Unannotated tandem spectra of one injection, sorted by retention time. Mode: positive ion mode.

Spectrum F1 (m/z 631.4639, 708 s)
109.0644 : 19
157.1586 : 14
206.0823 : 18
213.2293 : 15
236.8852 : 17
250.0788 : 13
252.0770 : 13
257.2232 : 13
266.1686 : 13
292.2341 : 13
300.1224 : 14
327.1623 : 14
327.2231 : 25
332.2223 : 13
336.1694 : 17
347.2168 : 13
354.1938 : 20
355.1957 : 17
360.9809 : 13
406.3147 : 18
604.3152 : 16
631.4654 : 1000

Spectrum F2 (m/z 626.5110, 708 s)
113.1287 : 98
117.0865 : 93
133.0817 : 66
159.0055 : 63
169.1929 : 273
191.1210 : 113
213.2160 : 234
267.9350 : 72
301.2707 : 156
302.2622 : 80
317.2684 : 76
351.9554 : 81
352.1194 : 63
359.3171 : 60
393.9592 : 62
476.9779 : 85
541.0023 : 207
541.9998 : 85
543.0032 : 81
559.0133 : 73
623.0230 : 1000
624.0219 : 400

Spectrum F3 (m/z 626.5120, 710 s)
113.1293 : 114
117.0885 : 110
133.0862 : 106
169.1905 : 440
170.1923 : 90
175.1302 : 171
191.1300 : 88
213.2199 : 304
257.2473 : 178
289.9341 : 81
301.2694 : 422
327.2298 : 81
331.9536 : 90
339.1835 : 107
413.9713 : 126
415.9697 : 78
456.9777 : 78
541.0056 : 218
559.0190 : 154
622.0316 : 84
623.0266 : 1000
624.0226 : 377

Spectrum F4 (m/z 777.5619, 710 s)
173.1143 : 20
178.1084 : 19
201.1198 : 21
210.9281 : 21
214.9482 : 20
219.1240 : 19
249.1718 : 22
261.1798 : 22
268.9529 : 19
313.2006 : 18
345.2802 : 18
392.2092 : 20
406.7092 : 19
436.4531 : 22
485.2742 : 19
489.1967 : 19
490.1732 : 19
522.2666 : 23
531.3271 : 19
545.5933 : 21
550.2880 : 18
777.5613 : 1000

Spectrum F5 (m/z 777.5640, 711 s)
120.0836 : 16
129.0978 : 16
135.1143 : 21
181.0954 : 16
184.0716 : 52
185.0543 : 19
209.0854 : 20
215.2377 : 19
303.2772 : 18
327.2837 : 17
337.0795 : 15
339.2888 : 16
390.2135 : 16
402.3970 : 17
418.7404 : 17
481.2909 : 18
486.1874 : 16
533.1957 : 17
634.2899 : 18
651.4808 : 20
773.6351 : 17
777.5651 : 1000

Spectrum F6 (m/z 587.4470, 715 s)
141.0759 : 42
152.0743 : 51
227.1159 : 41
235.0566 : 43
243.9619 : 41
258.8490 : 55
284.1467 : 39
299.1383 : 149
301.1427 : 45
304.2040 : 49
310.2243 : 38
315.2086 : 72
323.2169 : 46
330.0615 : 40
353.7490 : 61
377.2135 : 49
393.7459 : 43
401.1921 : 46
485.7171 : 42
554.6948 : 38
558.0115 : 62
587.4478 : 1000

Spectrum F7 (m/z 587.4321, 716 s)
130.9939 : 23
132.1065 : 21
183.0095 : 26
188.9896 : 19
240.1089 : 20
241.0400 : 19
250.1700 : 19
286.1283 : 20
299.1306 : 94
299.1678 : 21
300.1356 : 57
301.1304 : 31
377.2005 : 34
386.9853 : 22
448.6523 : 24
466.6642 : 19
488.6796 : 20
517.1294 : 23
558.0119 : 23
573.3409 : 19
585.0178 : 20
587.4317 : 1000

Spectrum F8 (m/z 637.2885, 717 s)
133.0991 : 60
147.1130 : 176
159.0800 : 35
239.0428 : 55
295.1031 : 37
327.2218 : 38
337.0159 : 417
338.0147 : 83
364.9761 : 34
393.0763 : 419
394.0814 : 59
425.9628 : 35
469.1107 : 116
525.1642 : 396
526.1680 : 146
527.1656 : 45
581.2269 : 1000
581.3127 : 42
582.2303 : 443
583.2299 : 71
583.2411 : 55
637.2861 : 379

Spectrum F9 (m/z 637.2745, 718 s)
147.1091 : 235
175.0072 : 44
189.1559 : 47
227.0356 : 49
239.0367 : 72
240.0373 : 46
283.0997 : 44
295.0986 : 105
296.1009 : 42
337.0064 : 596
338.0139 : 67
393.0672 : 597
394.0717 : 75
413.0363 : 56
469.0956 : 110
525.1516 : 580
526.1601 : 169
527.1547 : 50
581.2137 : 1000
582.2175 : 443
583.2183 : 72
637.2742 : 373

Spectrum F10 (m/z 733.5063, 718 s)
107.0628 : 15
184.0652 : 93
187.9376 : 16
201.0476 : 16
247.0338 : 17
257.9168 : 17
259.2458 : 18
266.2638 : 19
313.1927 : 16
341.1617 : 16
341.2866 : 19
368.7869 : 16
373.2357 : 26
406.2295 : 19
431.1712 : 16
463.0585 : 20
518.0406 : 16
524.4165 : 16
542.0228 : 17
599.4049 : 16
677.5128 : 17
733.5067 : 1000

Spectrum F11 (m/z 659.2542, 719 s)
169.9968 : 105
204.0761 : 104
206.0814 : 94
209.0625 : 105
264.0112 : 91
291.2300 : 96
324.1566 : 125
347.1686 : 94
369.6959 : 122
383.2128 : 118
413.2383 : 110
455.1666 : 105
467.7368 : 94
468.6658 : 94
492.2655 : 99
494.7250 : 104
557.1646 : 99
583.2233 : 125
616.1559 : 162
617.1375 : 169
630.4604 : 97
659.2579 : 1000

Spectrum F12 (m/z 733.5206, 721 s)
89.0574 : 9
133.1109 : 9
177.1066 : 18
184.0684 : 44
185.0881 : 10
202.9923 : 8
213.0253 : 8
214.2164 : 15
227.0706 : 9
257.2401 : 14
267.2167 : 10
282.2822 : 9
313.2618 : 9
335.1334 : 13
336.8422 : 8
406.3091 : 9
448.0364 : 8
450.9653 : 8
461.9214 : 10
586.4928 : 9
712.2466 : 8
733.5210 : 1000

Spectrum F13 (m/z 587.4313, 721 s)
136.0579 : 11
155.1346 : 11
176.0210 : 11
204.1352 : 11
207.0165 : 14
255.9048 : 14
270.7963 : 11
288.0555 : 11
299.1336 : 43
300.1286 : 22
339.0090 : 12
347.2825 : 11
353.3466 : 12
383.1810 : 11
386.9763 : 11
439.1070 : 11
444.4673 : 12
508.1404 : 11
523.0297 : 12
526.7822 : 11
559.6667 : 10
587.4312 : 1000

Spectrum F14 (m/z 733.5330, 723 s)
97.1039 : 8
112.0492 : 8
145.1235 : 7
184.0721 : 41
185.0017 : 8
243.1121 : 7
257.2484 : 8
259.2414 : 7
359.1521 : 7
362.4485 : 7
368.9102 : 8
397.1325 : 8
410.8679 : 8
424.9145 : 8
451.1961 : 7
465.1641 : 8
617.9277 : 8
630.8015 : 8
637.3298 : 10
688.6641 : 8
731.5239 : 8
733.5317 : 1000

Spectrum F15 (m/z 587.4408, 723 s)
125.1317 : 14
133.0832 : 15
203.0238 : 15
207.0627 : 14
207.1256 : 14
273.0097 : 15
299.1351 : 48
300.1314 : 16
317.2868 : 16
328.1596 : 15
329.9481 : 17
333.1857 : 15
337.2672 : 19
365.1555 : 16
395.8699 : 14
439.3472 : 15
501.1113 : 14
501.9793 : 17
502.6743 : 17
525.9286 : 15
585.6666 : 15
587.4417 : 1000

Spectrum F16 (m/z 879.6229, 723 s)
132.1104 : 32
162.9045 : 40
175.0914 : 25
175.1351 : 30
197.2201 : 28
238.1724 : 24
250.1732 : 26
276.9718 : 24
287.8374 : 27
302.2654 : 27
313.2000 : 25
406.0872 : 25
455.1398 : 26
465.7945 : 27
473.1181 : 29
475.2673 : 24
479.5757 : 33
509.6865 : 23
620.3067 : 27
621.4706 : 23
785.4123 : 26
879.6253 : 1000

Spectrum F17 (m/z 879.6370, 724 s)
169.2006 : 25
177.1074 : 27
184.0725 : 30
197.0468 : 25
209.1298 : 25
211.1382 : 26
252.7611 : 25
257.2415 : 42
258.2397 : 37
265.8969 : 27
397.7835 : 28
441.7517 : 25
463.2321 : 29
475.2689 : 26
543.9056 : 28
576.9116 : 29
607.4703 : 25
637.3113 : 25
660.2816 : 28
684.8336 : 28
741.8890 : 27
879.6351 : 1000

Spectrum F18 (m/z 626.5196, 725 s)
149.1276 : 66
169.1956 : 104
192.9554 : 76
257.2444 : 72
307.9610 : 71
327.9586 : 66
331.9568 : 76
336.9479 : 70
396.2389 : 70
414.9909 : 97
418.9464 : 65
473.9871 : 65
477.0161 : 84
479.0844 : 73
496.9968 : 85
541.0134 : 196
542.0060 : 101
559.0185 : 132
622.0325 : 70
622.6187 : 87
623.0328 : 1000
624.0336 : 590

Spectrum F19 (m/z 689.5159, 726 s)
117.0951 : 19
127.1468 : 18
138.0513 : 24
164.9016 : 19
184.0724 : 21
236.9252 : 19
291.9937 : 19
312.8731 : 21
324.1752 : 19
336.1770 : 22
365.2016 : 20
366.2470 : 19
367.7282 : 21
411.2878 : 18
436.1584 : 21
449.2782 : 18
475.3249 : 18
477.1815 : 25
504.3395 : 19
557.0613 : 19
687.9005 : 23
689.5155 : 1000

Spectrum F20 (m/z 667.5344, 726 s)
113.1367 : 69
117.0938 : 69
161.0647 : 86
169.1982 : 103
173.1136 : 68
177.1184 : 69
191.1266 : 69
201.1358 : 87
213.2206 : 138
257.2428 : 70
271.1768 : 64
301.2739 : 118
360.9104 : 67
393.9760 : 66
457.1951 : 80
540.0131 : 122
541.0024 : 75
598.3867 : 73
622.0267 : 1000
622.1347 : 70
623.0309 : 151
624.1270 : 74

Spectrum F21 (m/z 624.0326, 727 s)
125.9911 : 17
245.9382 : 13
288.9335 : 12
289.9430 : 16
329.9570 : 11
331.9542 : 35
351.9558 : 24
373.9680 : 14
393.9691 : 37
411.9802 : 13
413.9757 : 25
415.9735 : 22
416.9517 : 13
455.9898 : 47
475.9913 : 43
477.9896 : 76
478.9854 : 15
540.0067 : 176
541.0088 : 28
558.0154 : 65
622.0284 : 1000
624.0342 : 29

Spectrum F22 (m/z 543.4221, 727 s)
97.1050 : 28
133.0842 : 33
151.9640 : 36
165.0982 : 39
183.1108 : 36
227.1188 : 29
257.9398 : 29
289.1685 : 33
294.2159 : 32
303.0435 : 47
318.8539 : 30
333.9684 : 29
339.2234 : 30
349.9680 : 34
378.2195 : 31
390.0273 : 28
413.0675 : 33
421.8969 : 33
433.2077 : 29
504.0405 : 29
541.3215 : 31
543.4189 : 1000

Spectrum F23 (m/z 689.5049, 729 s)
117.0931 : 8
149.1228 : 7
151.1492 : 6
169.1887 : 9
202.9721 : 7
272.9234 : 8
349.2565 : 8
393.8620 : 8
403.0273 : 8
411.1606 : 9
413.1460 : 6
423.1693 : 7
453.1854 : 8
480.2621 : 7
492.5145 : 8
498.2703 : 8
550.9846 : 7
575.2945 : 7
628.5399 : 7
663.0934 : 7
686.5507 : 7
689.5052 : 1000

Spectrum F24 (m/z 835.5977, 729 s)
107.0517 : 18
109.0971 : 18
133.0827 : 20
177.1087 : 23
186.0706 : 32
204.1235 : 19
222.1373 : 29
257.2402 : 19
258.2473 : 25
270.3125 : 17
298.3375 : 18
311.2285 : 17
433.8550 : 19
501.0650 : 20
502.7216 : 22
525.5577 : 19
590.7197 : 21
631.7183 : 18
762.8183 : 18
831.7734 : 18
832.6534 : 19
835.5981 : 1000

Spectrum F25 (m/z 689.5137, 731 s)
157.1253 : 9
169.1989 : 7
251.1507 : 8
281.0912 : 7
286.1223 : 7
291.2151 : 8
299.1517 : 9
343.3126 : 8
345.2896 : 8
351.2377 : 16
358.2817 : 7
367.3114 : 8
396.7475 : 8
402.3258 : 8
408.8509 : 9
437.7065 : 8
529.4990 : 9
565.6255 : 8
636.4354 : 7
673.6922 : 12
685.8815 : 10
689.5125 : 1000

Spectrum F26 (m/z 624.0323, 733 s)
245.9358 : 12
267.9417 : 19
287.9517 : 13
289.9410 : 16
291.9380 : 13
329.9580 : 12
331.9518 : 29
351.9608 : 21
353.9565 : 14
393.9708 : 42
395.9659 : 15
413.9764 : 33
415.9724 : 21
455.9846 : 33
457.9759 : 14
475.9921 : 35
477.9869 : 76
540.0046 : 167
541.0090 : 24
558.0181 : 42
622.0291 : 1000
624.0352 : 32

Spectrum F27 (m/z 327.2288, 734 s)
100.9569 : 126
147.0763 : 120
148.0881 : 158
171.9907 : 131
177.1724 : 143
194.8764 : 216
207.1339 : 129
210.8831 : 137
215.8902 : 236
217.9099 : 137
220.8695 : 178
230.8690 : 161
235.0109 : 143
235.8955 : 122
237.8810 : 141
239.0197 : 141
246.8841 : 146
247.0485 : 137
279.9572 : 122
285.1809 : 129
302.7912 : 131
327.2305 : 1000

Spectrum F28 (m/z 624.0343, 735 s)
125.9911 : 11
269.9395 : 15
289.9446 : 15
290.9250 : 17
331.9548 : 24
351.9614 : 20
393.9700 : 25
395.9645 : 12
413.9742 : 37
415.9727 : 19
455.9906 : 22
475.9905 : 28
477.9892 : 66
478.9869 : 13
540.0044 : 159
541.0100 : 20
558.0149 : 43
622.0289 : 1000
624.0314 : 30

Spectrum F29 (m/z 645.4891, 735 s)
95.0863 : 17
128.9599 : 19
133.0883 : 21
162.9069 : 17
181.1339 : 18
183.9996 : 19
184.0832 : 24
198.0357 : 18
257.2524 : 23
291.2300 : 19
305.1060 : 19
317.9070 : 19
318.2864 : 16
321.2579 : 17
348.9686 : 19
353.3154 : 17
365.1371 : 17
448.6718 : 17
503.9915 : 21
506.9992 : 19
575.7184 : 16
645.4910 : 1000

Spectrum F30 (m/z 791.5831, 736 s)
74.0676 : 17
111.1161 : 19
113.0057 : 27
125.1354 : 22
132.1075 : 20
175.1345 : 20
178.1288 : 19
184.0743 : 104
185.0743 : 46
213.0458 : 17
231.0510 : 18
258.2495 : 18
258.2833 : 20
292.9966 : 18
405.9920 : 22
566.3232 : 20
600.0169 : 22
605.5550 : 29
606.5527 : 21
697.1430 : 17
770.1992 : 20
791.5822 : 1000

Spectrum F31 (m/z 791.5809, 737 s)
129.1062 : 12
133.0867 : 13
139.0594 : 13
177.1100 : 20
184.0721 : 100
193.1508 : 15
195.1310 : 14
226.9354 : 12
233.1367 : 12
270.9731 : 13
296.9983 : 13
321.7880 : 12
402.8328 : 13
470.9221 : 12
525.7739 : 13
571.1898 : 13
604.5273 : 13
605.5438 : 29
606.6257 : 21
612.4706 : 19
778.0833 : 14
791.5807 : 1000

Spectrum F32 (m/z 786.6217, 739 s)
117.0900 : 261
127.1458 : 246
131.1056 : 164
133.0840 : 318
169.1923 : 245
173.1166 : 191
175.1351 : 226
177.1097 : 656
178.1256 : 154
184.0715 : 1000
213.2179 : 340
219.1607 : 182
233.1737 : 213
235.1561 : 178
241.2526 : 322
257.2456 : 923
258.2492 : 202
285.2740 : 237
301.2700 : 186
345.2928 : 151
403.3407 : 178
786.6263 : 149

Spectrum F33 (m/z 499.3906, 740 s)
105.1096 : 31
109.1045 : 35
115.9612 : 30
157.0973 : 29
195.1439 : 29
219.0273 : 32
236.2507 : 34
264.9361 : 31
299.0096 : 29
333.1866 : 39
359.0219 : 32
370.0733 : 32
381.2184 : 30
415.7267 : 29
427.0618 : 34
435.7358 : 30
441.2130 : 49
442.2128 : 40
483.5426 : 32
489.8529 : 39
497.2682 : 154
499.3915 : 1000

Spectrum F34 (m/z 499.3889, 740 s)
109.0957 : 39
115.9605 : 88
117.1321 : 53
139.0228 : 34
184.8907 : 35
209.1155 : 35
313.1926 : 39
328.2576 : 41
333.1788 : 39
369.1696 : 36
380.0182 : 34
396.0753 : 41
404.1265 : 38
435.1944 : 37
441.2197 : 107
442.2253 : 43
454.2112 : 36
459.2602 : 40
483.0945 : 37
497.2693 : 171
497.4023 : 37
499.3896 : 1000

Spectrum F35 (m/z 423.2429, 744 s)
116.9704 : 435
131.0000 : 296
156.9787 : 412
158.9912 : 807
169.0218 : 309
170.9916 : 841
173.0063 : 519
174.9881 : 1000
176.9955 : 291
184.9826 : 593
185.0073 : 478
187.0024 : 374
187.0219 : 393
189.0026 : 896
190.9954 : 397
198.9972 : 316
199.0197 : 361
203.0189 : 436
341.1889 : 617
343.1841 : 438
359.2035 : 406
377.2139 : 325

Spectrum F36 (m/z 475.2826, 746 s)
126.9712 : 77
141.1196 : 90
155.0089 : 94
175.0103 : 130
251.0406 : 1000
253.0550 : 81
260.1650 : 91
273.1574 : 94
284.9376 : 78
307.1031 : 408
307.1643 : 81
308.1108 : 165
308.2591 : 85
341.2756 : 84
352.0374 : 90
359.2345 : 102
363.1611 : 636
363.2277 : 120
364.1673 : 226
365.1674 : 88
419.2257 : 194
473.2469 : 81

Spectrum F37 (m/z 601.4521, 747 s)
159.1151 : 24
161.1349 : 24
177.1029 : 25
185.0114 : 27
185.1216 : 25
217.8881 : 23
260.0480 : 23
289.2334 : 24
314.8605 : 25
317.0971 : 28
321.2377 : 30
366.7273 : 25
385.1988 : 25
396.1482 : 22
452.1099 : 27
479.5247 : 26
509.2525 : 25
523.6758 : 27
539.2786 : 26
590.2639 : 24
598.5581 : 32
601.4533 : 1000

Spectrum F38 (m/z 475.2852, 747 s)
137.1022 : 93
150.9411 : 136
157.8839 : 110
163.1471 : 106
181.9125 : 97
232.1417 : 97
250.0490 : 90
251.0410 : 908
252.0504 : 142
261.8911 : 90
267.1119 : 95
302.1873 : 121
307.1038 : 1000
308.1093 : 115
325.1291 : 123
342.2382 : 97
363.1637 : 720
364.1751 : 372
365.1708 : 183
366.7235 : 110
473.2599 : 93
473.3400 : 154

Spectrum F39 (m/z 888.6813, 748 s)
117.0901 : 353
125.1303 : 239
127.1439 : 203
131.1078 : 207
133.0820 : 452
169.1918 : 564
175.0951 : 193
175.1295 : 395
177.1072 : 361
213.2165 : 570
214.2190 : 195
221.1321 : 412
257.2438 : 266
285.2670 : 162
301.2659 : 1000
301.9662 : 166
302.2756 : 209
309.2196 : 191
329.3026 : 280
447.3618 : 442
448.3706 : 231
888.6810 : 395

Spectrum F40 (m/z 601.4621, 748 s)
177.1275 : 20
207.8727 : 20
232.1280 : 19
267.1236 : 19
271.2130 : 22
274.1409 : 21
306.0026 : 24
323.2313 : 20
328.8519 : 19
348.9910 : 23
391.0305 : 20
400.0464 : 20
401.0132 : 19
426.7370 : 21
445.3216 : 19
456.9581 : 21
460.9653 : 25
517.3007 : 23
537.5778 : 25
545.7429 : 20
562.3616 : 33
601.4628 : 1000

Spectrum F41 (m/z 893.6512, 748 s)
117.0886 : 17
133.0952 : 17
135.0990 : 19
161.1178 : 25
161.1380 : 17
170.1993 : 21
177.1142 : 21
214.2342 : 32
221.1420 : 40
264.1851 : 18
289.8715 : 20
301.2678 : 25
371.1441 : 21
389.3409 : 17
404.0760 : 18
446.7205 : 22
459.2758 : 18
519.2556 : 17
567.2036 : 18
616.2172 : 19
744.5878 : 19
893.6507 : 1000

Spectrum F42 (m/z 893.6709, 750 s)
131.0706 : 21
132.0761 : 23
143.0931 : 22
169.1966 : 51
178.1195 : 34
246.9477 : 20
263.1902 : 22
286.2881 : 24
303.2857 : 23
355.1565 : 23
519.2941 : 24
593.2861 : 25
608.1991 : 27
679.0504 : 22
698.0096 : 23
698.4299 : 26
703.8090 : 22
758.6367 : 24
769.9019 : 22
773.4525 : 23
778.5190 : 23
893.6696 : 1000

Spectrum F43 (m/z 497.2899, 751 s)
131.0092 : 215
134.9887 : 180
156.9659 : 186
176.1169 : 221
190.0137 : 201
234.9947 : 180
236.9276 : 207
240.9095 : 189
243.9278 : 195
260.9217 : 180
268.9475 : 209
283.1754 : 212
299.9406 : 207
326.9837 : 183
372.6971 : 218
386.1655 : 180
406.7223 : 203
421.3146 : 313
439.8625 : 336
441.2275 : 448
495.3276 : 212
497.2922 : 1000

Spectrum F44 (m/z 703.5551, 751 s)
141.1707 : 21
167.0459 : 21
173.0124 : 21
184.0794 : 124
185.0854 : 25
241.2677 : 32
242.8542 : 21
257.2521 : 26
276.0826 : 21
292.8710 : 26
313.2903 : 21
336.1818 : 22
338.1993 : 53
339.2114 : 21
341.2112 : 34
359.2311 : 34
360.0592 : 20
377.2297 : 27
489.6765 : 21
610.5774 : 21
620.4108 : 23
703.5569 : 1000

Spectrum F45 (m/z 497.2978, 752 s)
113.0124 : 184
114.0943 : 170
157.1440 : 187
169.0351 : 176
174.0047 : 168
192.0328 : 176
221.2431 : 162
250.0123 : 179
253.0577 : 170
257.0959 : 187
275.9373 : 165
278.9818 : 179
286.9561 : 240
310.9851 : 243
333.3305 : 176
341.0540 : 321
363.1792 : 168
375.2199 : 176
435.7577 : 193
441.2383 : 321
471.7086 : 176
497.2945 : 1000

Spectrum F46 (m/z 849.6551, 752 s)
76.9706 : 24
118.0972 : 20
146.9200 : 20
161.0200 : 22
177.1156 : 20
253.1241 : 23
257.2593 : 29
258.2541 : 24
281.0058 : 20
355.1388 : 22
363.2004 : 19
369.3557 : 20
442.9798 : 18
452.1937 : 19
454.7250 : 19
482.1138 : 18
519.2818 : 54
520.2763 : 24
662.6208 : 19
764.6870 : 25
845.6723 : 27
849.6575 : 1000

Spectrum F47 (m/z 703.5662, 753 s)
125.0065 : 17
142.9759 : 17
184.0819 : 162
185.0812 : 18
186.0883 : 16
256.2685 : 17
264.2210 : 16
268.1277 : 17
336.2233 : 25
338.2071 : 19
339.2202 : 28
340.2813 : 19
351.2782 : 20
407.3105 : 16
407.3515 : 16
470.6801 : 18
497.3232 : 16
578.6034 : 18
621.6634 : 18
700.0214 : 16
701.0157 : 17
703.5656 : 1000

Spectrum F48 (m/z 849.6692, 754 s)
89.0625 : 16
117.0962 : 16
131.1085 : 15
165.1730 : 14
185.9609 : 15
217.1175 : 16
257.2655 : 14
259.2702 : 15
286.2955 : 14
328.9081 : 15
357.2187 : 15
378.2156 : 15
405.3720 : 16
519.2928 : 27
661.6508 : 22
662.6533 : 18
775.7316 : 15
822.3529 : 15
845.6891 : 21
846.7405 : 17
847.8399 : 15
849.6694 : 1000

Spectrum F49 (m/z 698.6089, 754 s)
107.0876 : 141
118.1033 : 125
131.1141 : 338
147.1096 : 338
169.1996 : 213
177.1230 : 213
184.0787 : 378
222.1550 : 131
257.2588 : 1000
258.2648 : 276
285.2908 : 196
304.3303 : 139
315.3032 : 566
316.3267 : 129
331.3279 : 133
356.1862 : 146
360.3416 : 359
361.3463 : 181
362.3521 : 152
477.2841 : 173
537.2729 : 135
698.6083 : 162

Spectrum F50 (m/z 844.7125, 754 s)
131.1100 : 176
138.0607 : 187
169.2045 : 255
176.1588 : 155
177.1227 : 399
184.0807 : 206
213.0392 : 155
213.2298 : 282
214.2424 : 200
219.1739 : 244
235.1642 : 369
241.2669 : 299
257.2633 : 1000
285.2946 : 304
301.2896 : 344
329.3164 : 157
345.3211 : 386
403.3592 : 365
404.3761 : 248
471.2581 : 161
519.2737 : 170
844.7142 : 410

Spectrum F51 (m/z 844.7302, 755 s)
117.0968 : 170
127.1576 : 164
161.1304 : 164
169.2048 : 367
175.1076 : 218
175.1469 : 168
177.1239 : 426
184.0842 : 206
213.2410 : 262
214.2403 : 133
233.1893 : 118
235.1717 : 226
237.1843 : 146
257.2674 : 1000
258.2730 : 170
285.2942 : 321
301.2985 : 289
363.3333 : 139
403.3677 : 273
404.3653 : 159
461.4201 : 127
844.7261 : 215

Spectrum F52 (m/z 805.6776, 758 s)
161.0022 : 28
184.0889 : 44
185.0920 : 24
259.2773 : 24
329.3418 : 27
415.2115 : 27
430.3503 : 26
442.1623 : 25
445.1938 : 25
461.2874 : 26
464.8850 : 28
497.3153 : 24
503.9469 : 30
520.5615 : 30
528.3047 : 25
530.9031 : 24
575.1783 : 33
592.5078 : 26
597.2786 : 30
604.3339 : 24
689.5953 : 28
805.6793 : 1000

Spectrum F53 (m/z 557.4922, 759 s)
105.0800 : 34
136.0866 : 30
155.1219 : 28
203.0460 : 30
208.0390 : 28
220.0961 : 28
221.1650 : 33
224.2621 : 29
235.9122 : 35
262.1597 : 29
267.0747 : 29
272.9510 : 29
333.2232 : 39
334.2335 : 29
372.1228 : 31
408.7840 : 28
478.2144 : 28
498.3236 : 43
519.3240 : 28
523.5410 : 34
524.2598 : 28
557.4921 : 1000

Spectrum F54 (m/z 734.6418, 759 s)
125.0123 : 55
158.9806 : 38
184.0921 : 1000
184.1264 : 47
185.0926 : 92
186.0916 : 56
233.1480 : 48
264.2868 : 39
265.2760 : 53
282.3055 : 110
292.1139 : 36
297.1809 : 44
301.1590 : 37
314.3082 : 36
332.3355 : 38
345.3173 : 38
409.7572 : 39
473.0943 : 37
554.5701 : 146
555.5666 : 102
655.1710 : 40
734.6329 : 64

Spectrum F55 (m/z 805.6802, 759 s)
124.0964 : 22
135.1125 : 18
161.1015 : 20
175.1458 : 22
175.1669 : 19
184.0945 : 75
185.0923 : 21
259.2916 : 20
263.2083 : 19
299.1678 : 43
302.3209 : 20
314.1832 : 19
396.1727 : 22
397.0714 : 19
402.1857 : 23
464.0736 : 19
464.7162 : 19
517.8920 : 19
647.7923 : 19
714.0652 : 19
731.0517 : 20
805.6830 : 1000

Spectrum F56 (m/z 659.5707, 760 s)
126.0729 : 37
126.9650 : 44
138.0703 : 38
161.1444 : 44
184.0930 : 50
193.1823 : 39
198.2520 : 49
209.1082 : 38
221.1397 : 37
243.1494 : 37
274.9332 : 41
293.2310 : 38
298.1841 : 36
317.0401 : 37
323.2073 : 39
329.2859 : 38
348.0434 : 39
349.3574 : 36
360.2532 : 41
570.2484 : 37
570.7185 : 42
659.5756 : 1000

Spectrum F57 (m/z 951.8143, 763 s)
117.1077 : 41
134.1150 : 48
159.9919 : 50
169.2164 : 48
179.9921 : 41
257.2818 : 44
302.3087 : 40
371.3287 : 49
419.2841 : 45
427.5138 : 40
481.6861 : 64
497.3475 : 40
502.0177 : 40
543.3113 : 51
585.1254 : 44
668.7484 : 50
695.0760 : 52
759.8111 : 60
814.4136 : 53
825.6906 : 40
950.0939 : 48
951.8178 : 1000

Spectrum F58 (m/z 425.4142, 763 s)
128.0072 : 153
153.0375 : 152
156.9988 : 191
158.9958 : 171
167.0344 : 165
167.0624 : 208
169.0525 : 244
171.0190 : 259
173.0123 : 164
173.0353 : 247
175.0271 : 250
177.0196 : 159
181.0774 : 150
185.0090 : 230
188.0061 : 153
191.0257 : 189
195.0944 : 158
199.0346 : 229
203.0505 : 204
243.1259 : 141
361.2526 : 174
425.4145 : 1000

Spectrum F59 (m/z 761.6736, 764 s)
104.1199 : 31
111.1329 : 35
133.1092 : 32
136.0750 : 47
141.0425 : 33
184.0980 : 683
235.1850 : 33
269.0040 : 34
283.2967 : 42
285.2632 : 35
335.3288 : 38
339.3230 : 33
367.0565 : 35
367.3765 : 32
369.3972 : 34
412.8230 : 59
425.3526 : 32
433.2028 : 36
447.7670 : 34
468.2587 : 40
577.5907 : 54
761.6718 : 1000

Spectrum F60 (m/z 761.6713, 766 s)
109.1143 : 31
111.9305 : 26
165.1912 : 29
184.0973 : 392
198.2489 : 28
212.9836 : 29
258.2849 : 27
305.2742 : 27
339.3262 : 38
344.1623 : 28
372.1196 : 25
385.4356 : 24
394.0141 : 25
483.3123 : 26
519.3410 : 24
577.3207 : 27
577.5925 : 29
590.1923 : 26
709.5341 : 27
759.3482 : 45
759.7208 : 34
761.6715 : 1000

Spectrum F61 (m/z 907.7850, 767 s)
128.8593 : 38
140.0855 : 32
162.9302 : 43
163.1383 : 29
175.1611 : 33
177.1349 : 29
187.1405 : 36
204.0624 : 28
242.0723 : 35
257.3025 : 33
258.2877 : 31
285.3040 : 30
345.3803 : 30
483.2598 : 29
526.1220 : 29
526.3911 : 35
568.9875 : 29
588.2380 : 38
627.7197 : 32
671.9213 : 33
758.4118 : 30
907.7855 : 1000

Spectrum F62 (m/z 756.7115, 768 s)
47.8974 : 102
91.8878 : 95
113.1482 : 114
127.1620 : 147
131.1242 : 180
149.1337 : 108
161.1344 : 94
177.1362 : 101
184.0955 : 1000
185.1032 : 139
257.2770 : 268
258.2885 : 202
260.1576 : 98
285.3152 : 209
309.2362 : 133
315.3247 : 179
316.3378 : 144
363.3305 : 107
373.3783 : 150
397.3353 : 92
449.4457 : 111
681.1070 : 94

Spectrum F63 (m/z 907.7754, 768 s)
113.1465 : 31
142.9548 : 26
156.2042 : 27
161.1319 : 29
175.1513 : 32
213.2466 : 41
219.1553 : 33
284.3314 : 27
306.0079 : 27
346.3415 : 28
385.9624 : 27
422.1312 : 27
433.8763 : 28
461.4427 : 27
474.2599 : 29
572.5385 : 28
614.2540 : 26
691.4022 : 29
758.5953 : 28
861.7537 : 28
866.1359 : 27
907.7757 : 1000

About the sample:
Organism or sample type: Homo sapiens
MS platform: maXis
Study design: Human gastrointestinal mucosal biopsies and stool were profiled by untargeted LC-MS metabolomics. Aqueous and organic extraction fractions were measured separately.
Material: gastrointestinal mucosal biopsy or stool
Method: aqueous extract, maXis
Data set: Human dataset
Repository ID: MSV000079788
